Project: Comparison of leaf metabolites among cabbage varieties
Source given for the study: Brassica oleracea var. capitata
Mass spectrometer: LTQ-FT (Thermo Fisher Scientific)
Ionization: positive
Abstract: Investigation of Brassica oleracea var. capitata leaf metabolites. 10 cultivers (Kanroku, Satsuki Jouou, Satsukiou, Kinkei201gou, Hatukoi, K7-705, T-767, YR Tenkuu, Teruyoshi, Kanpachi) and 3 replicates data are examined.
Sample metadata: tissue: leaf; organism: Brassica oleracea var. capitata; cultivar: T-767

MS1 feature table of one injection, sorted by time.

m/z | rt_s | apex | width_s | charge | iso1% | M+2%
379.038 | 1345 | 6.7e4 | 457 | - | - | -
469.353 | 1350 | 4.2e4 | 9 | - | - | -
310.067 | 1360 | 1.1e5 | 6 | - | - | -
496.131 | 1362 | 4.0e5 | 8 | - | - | -
469.120 | 1362 | 1.0e5 | 10 | 1 | 28 | -
496.125 | 1362 | 6.3e4 | 8 | - | - | -
496.116 | 1362 | 5.7e4 | 8 | - | - | -
498.127 | 1362 | 4.5e4 | 8 | - | - | -
236.184 | 1366 | 6.7e4 | 90 | - | - | -
376.042 | 1370 | 3.9e4 | 365 | - | - | -
323.123 | 1376 | 3.6e5 | 12 | 1 | 13 | -
306.097 | 1376 | 3.4e5 | 10 | 1 | 15 | -
628.213 | 1376 | 1.6e5 | 10 | 1 | 25 | -
914.370 | 1376 | 8.7e4 | 12 | 1 | 55 | -
323.121 | 1376 | 7.6e4 | 12 | - | - | -
306.094 | 1376 | 7.0e4 | 10 | - | - | -
611.186 | 1376 | 6.6e4 | 8 | 1 | 41 | -
323.117 | 1376 | 5.5e4 | 12 | - | - | -
306.091 | 1376 | 5.3e4 | 10 | - | - | -
411.139 | 1378 | 7.5e4 | 7 | - | - | -
394.113 | 1378 | 7.3e4 | 7 | - | - | -
225.148 | 1385 | 3.7e4 | 7 | - | - | -
494.116 | 1387 | 4.1e4 | 9 | 1 | 38 | -
772.265 | 1398 | 5.0e5 | 10 | 1 | 38 | 8
531.152 | 1398 | 1.7e5 | 10 | 1 | 24 | -
772.227 | 1398 | 9.6e4 | 10 | 1 | 33 | -
531.179 | 1398 | 9.5e4 | 10 | - | - | -
772.250 | 1398 | 8.4e4 | 7 | 1 | 38 | -
531.170 | 1400 | 1.2e6 | 10 | 1 | 25 | 3
353.133 | 1400 | 8.0e4 | 12 | 1 | 26 | -
236.184 | 1402 | 6.5e4 | 45 | - | - | -
336.107 | 1404 | 1.5e5 | 10 | - | - | -
353.134 | 1404 | 1.5e5 | 9 | 1 | 14 | -
391.045 | 1406 | 1.4e5 | 9 | - | - | -
526.142 | 1408 | 3.6e4 | 8 | - | - | -
540.946 | 1414 | 5.6e4 | 66 | - | - | -
501.160 | 1419 | 1.3e5 | 9 | - | - | -
742.255 | 1419 | 9.4e4 | 11 | 1 | 38 | -
235.180 | 1423 | 3.2e5 | 231 | - | - | -
236.184 | 1438 | 7.1e4 | 43 | - | - | -
772.265 | 1440 | 3.7e4 | 17 | 1 | 46 | -
380.032 | 1444 | 1.3e5 | 474 | - | - | -
868.505 | 1445 | 6.6e4 | 9 | - | - | -
405.060 | 1447 | 3.7e4 | 8 | - | - | -
377.041 | 1454 | 8.7e4 | 156 | - | - | -
457.206 | 1454 | 6.3e4 | 9 | - | - | -
852.510 | 1459 | 5.8e4 | 9 | - | - | -
266.232 | 1460 | 5.2e4 | 32 | 1 | 20 | -
266.232 | 1480 | 4.7e4 | 13 | - | - | -
469.353 | 1487 | 5.8e4 | 214 | - | - | -
236.184 | 1500 | 5.4e4 | 8 | - | - | -
266.232 | 1502 | 5.3e4 | 85 | - | - | -
737.228 | 1513 | 1.1e6 | 10 | 1 | 41 | 10
978.323 | 1513 | 3.1e5 | 10 | 1 | 47 | 19
737.194 | 1513 | 1.8e5 | 10 | 1 | 40 | -
978.263 | 1513 | 5.0e4 | 10 | 1 | 41 | -
235.180 | 1526 | 3.4e5 | 99 | - | - | -
619.275 | 1526 | 6.8e4 | 8 | - | - | -
707.217 | 1535 | 1.9e5 | 11 | 1 | 30 | -
948.313 | 1535 | 6.7e4 | 9 | 1 | 55 | -
737.228 | 1537 | 4.3e4 | 18 | 1 | 55 | -
236.184 | 1543 | 7.2e4 | 15 | - | - | -
235.180 | 1550 | 3.6e5 | 17 | - | - | -
235.180 | 1561 | 3.4e5 | 24 | 1 | 22 | -
378.039 | 1575 | 4.2e4 | 211 | - | - | -
236.184 | 1577 | 7.8e4 | 46 | - | - | -
379.038 | 1577 | 6.8e4 | 94 | - | - | -
235.180 | 1583 | 3.3e5 | 20 | - | - | -
236.184 | 1598 | 7.0e4 | 13 | - | - | -
737.228 | 1603 | 9.7e4 | 6 | 1 | 40 | -
235.180 | 1607 | 3.3e5 | 10 | - | - | -
236.184 | 1614 | 6.6e4 | 14 | - | - | -
811.918 | 1619 | 3.8e4 | 279 | - | - | -
235.180 | 1623 | 3.4e5 | 21 | - | - | -
266.232 | 1623 | 5.2e4 | 94 | - | - | -
235.180 | 1640 | 3.3e5 | 13 | - | - | -
380.032 | 1645 | 1.4e5 | 215 | 1 | 19 | -
469.353 | 1648 | 6.1e4 | 56 | - | - | -
469.353 | 1654 | 5.0e4 | 9 | 1 | 50 | -
235.180 | 1656 | 3.5e5 | 20 | 1 | 23 | -
469.353 | 1676 | 5.3e4 | 19 | - | - | -
235.180 | 1680 | 3.5e5 | 20 | - | - | -
235.180 | 1690 | 3.5e5 | 19 | 1 | 16 | -
266.232 | 1696 | 5.2e4 | 85 | - | - | -
236.184 | 1699 | 7.8e4 | 45 | - | - | -
540.946 | 1714 | 6.0e4 | 246 | - | - | -
235.180 | 1720 | 3.7e5 | 47 | 1 | 20 | -
236.184 | 1725 | 7.9e4 | 15 | - | - | -
469.353 | 1742 | 5.9e4 | 79 | - | - | -
469.353 | 1761 | 5.8e4 | 33 | - | - | -
235.180 | 1767 | 3.9e5 | 52 | 1 | 21 | -
810.874 | 1768 | 4.5e4 | 1673 | - | - | -
266.232 | 1772 | 5.0e4 | 58 | - | - | -
378.039 | 1786 | 4.7e4 | 195 | - | - | -
236.184 | 1793 | 7.3e4 | 9 | - | - | -
236.184 | 1820 | 8.1e4 | 26 | - | - | -
379.038 | 1820 | 7.9e4 | 341 | - | - | -
811.919 | 1832 | 4.4e4 | 76 | - | - | -
469.353 | 1834 | 5.2e4 | 11 | - | - | -
235.180 | 1838 | 3.9e5 | 52 | - | - | -
609.269 | 1840 | 7.0e4 | 1290 | - | - | -
469.353 | 1843 | 5.8e4 | 25 | - | - | -
378.039 | 1843 | 4.6e4 | 60 | - | - | -
236.184 | 1867 | 8.9e4 | 31 | - | - | -
235.180 | 1884 | 4.1e5 | 34 | 1 | 21 | -
266.232 | 1888 | 5.2e4 | 118 | - | - | -
551.351 | 1888 | 3.8e4 | 16 | - | - | -
378.039 | 1890 | 4.2e4 | 25 | - | - | -
377.041 | 1905 | 9.6e4 | 455 | - | - | -
235.180 | 1907 | 4.0e5 | 39 | - | - | -
235.180 | 1947 | 4.1e5 | 22 | 1 | 20 | -
810.373 | 1949 | 5.2e4 | 1801 | - | - | -
235.180 | 1953 | 3.8e5 | 24 | 1 | 22 | -
379.038 | 1955 | 6.9e4 | 27 | - | - | -
235.180 | 1978 | 3.8e5 | 8 | - | - | -
236.184 | 1998 | 7.7e4 | 10 | - | - | -
380.032 | 2000 | 1.6e5 | 272 | - | - | -
377.041 | 2000 | 9.8e4 | 294 | - | - | -
379.038 | 2011 | 7.1e4 | 63 | - | - | -
469.353 | 2017 | 7.3e4 | 174 | 1 | 41 | -
379.038 | 2027 | 7.3e4 | 18 | - | - | -
236.184 | 2027 | 6.7e4 | 15 | - | - | -
459.488 | 2031 | 7.1e4 | 5 | 1 | 29 | -
230.248 | 2032 | 2.5e5 | 9 | 1 | 15 | -
230.247 | 2032 | 5.1e4 | 9 | - | - | -
230.244 | 2032 | 4.0e4 | 9 | - | - | -
352.249 | 2038 | 4.2e4 | 11 | - | - | -
235.180 | 2042 | 4.0e5 | 69 | 1 | 6 | -
352.251 | 2043 | 1.2e5 | 9 | - | - | -
236.184 | 2047 | 9.3e4 | 23 | - | - | -
235.180 | 2057 | 3.8e5 | 16 | - | - | -
541.281 | 2058 | 4.0e4 | 20 | - | - | -
380.032 | 2062 | 1.6e5 | 201 | - | - | -
470.356 | 2068 | 3.8e4 | 102 | - | - | -
235.180 | 2072 | 3.9e5 | 10 | 1 | 20 | -
378.039 | 2082 | 4.8e4 | 267 | - | - | -
540.946 | 2088 | 7.5e4 | 342 | - | - | -
235.180 | 2093 | 3.9e5 | 29 | - | - | -
235.176 | 2097 | 6.9e4 | 29 | - | - | -
236.184 | 2105 | 8.2e4 | 43 | - | - | -
235.180 | 2119 | 3.8e5 | 21 | 1 | 19 | -
810.899 | 2132 | 5.3e4 | 230 | - | - | -
469.353 | 2136 | 9.3e4 | 115 | - | - | -
1119.724 | 2138 | 1.6e5 | 717 | - | - | -
266.232 | 2138 | 5.5e4 | 44 | - | - | -
1118.721 | 2144 | 2.4e5 | 813 | - | - | -
470.356 | 2144 | 4.6e4 | 35 | - | - | -
1120.727 | 2146 | 5.9e4 | 312 | - | - | -
235.183 | 2155 | 6.1e4 | 12 | - | - | -
694.400 | 2161 | 5.4e4 | 12 | 1 | 45 | -
677.373 | 2161 | 3.7e4 | 12 | - | - | -
236.184 | 2163 | 9.2e4 | 36 | - | - | -
235.180 | 2169 | 4.1e5 | 17 | 1 | 20 | -
469.353 | 2171 | 7.4e4 | 108 | - | - | -
404.205 | 2186 | 7.5e4 | 8 | - | - | -
387.179 | 2188 | 8.9e4 | 11 | 1 | 26 | -
404.206 | 2190 | 1.7e5 | 8 | - | - | -
236.184 | 2190 | 9.1e4 | 24 | - | - | -
266.232 | 2191 | 2.5e5 | 21 | 1 | 15 | -
504.259 | 2191 | 5.7e4 | 12 | 1 | 38 | -
995.453 | 2191 | 3.9e4 | 12 | 1 | 72 | -
249.206 | 2193 | 8.2e4 | 21 | - | - | -
266.231 | 2193 | 5.9e4 | 17 | - | - | -
253.081 | 2195 | 2.2e5 | 6 | - | - | -
639.258 | 2196 | 4.4e4 | 13 | - | - | -
541.281 | 2196 | 3.7e4 | 21 | - | - | -
253.089 | 2198 | 4.3e5 | 13 | - | - | -
253.090 | 2198 | 1.2e5 | 5 | - | - | -
504.316 | 2198 | 3.7e4 | 10 | - | - | -
476.277 | 2199 | 1.2e5 | 8 | 1 | 43 | -
505.171 | 2199 | 5.8e4 | 15 | - | - | -
861.358 | 2199 | 5.5e4 | 16 | 1 | 66 | -
294.112 | 2199 | 5.1e4 | 7 | - | - | -
253.086 | 2203 | 5.8e6 | 13 | 1 | 16 | 1
253.084 | 2203 | 1.5e6 | 16 | 1 | 12 | 4
253.081 | 2203 | 1.0e6 | 13 | 1 | 17 | 3
505.164 | 2203 | 1.0e6 | 12 | 1 | 39 | 5
254.085 | 2203 | 1.4e5 | 13 | 1 | 22 | -
294.112 | 2203 | 6.1e4 | 7 | - | - | -
235.183 | 2203 | 5.1e4 | 10 | - | - | -
235.180 | 2214 | 4.3e5 | 25 | 1 | 20 | -
518.324 | 2218 | 2.1e5 | 10 | 1 | 22 | -
810.398 | 2218 | 6.7e4 | 216 | - | - | -
378.039 | 2230 | 5.2e4 | 71 | - | - | -
476.277 | 2235 | 7.7e4 | 11 | 1 | 42 | -
236.184 | 2238 | 9.5e4 | 40 | - | - | -
378.035 | 2240 | 5.5e5 | 1223 | - | - | -
253.086 | 2240 | 9.0e4 | 12 | - | - | -
381.035 | 2242 | 4.0e4 | 53 | - | - | -
1120.727 | 2247 | 5.3e4 | 441 | - | - | -
235.180 | 2253 | 4.6e5 | 50 | - | - | -
518.324 | 2254 | 2.9e5 | 12 | 1 | 20 | -
380.032 | 2254 | 1.8e5 | 111 | - | - | -
236.184 | 2263 | 1.0e5 | 38 | - | - | -
235.180 | 2271 | 4.3e5 | 42 | - | - | -
377.041 | 2271 | 1.1e5 | 161 | - | - | -
253.086 | 2271 | 6.7e4 | 44 | - | - | -
469.353 | 2273 | 6.4e4 | 72 | - | - | -
266.232 | 2296 | 3.9e4 | 54 | - | - | -
236.184 | 2308 | 1.0e5 | 37 | - | - | -
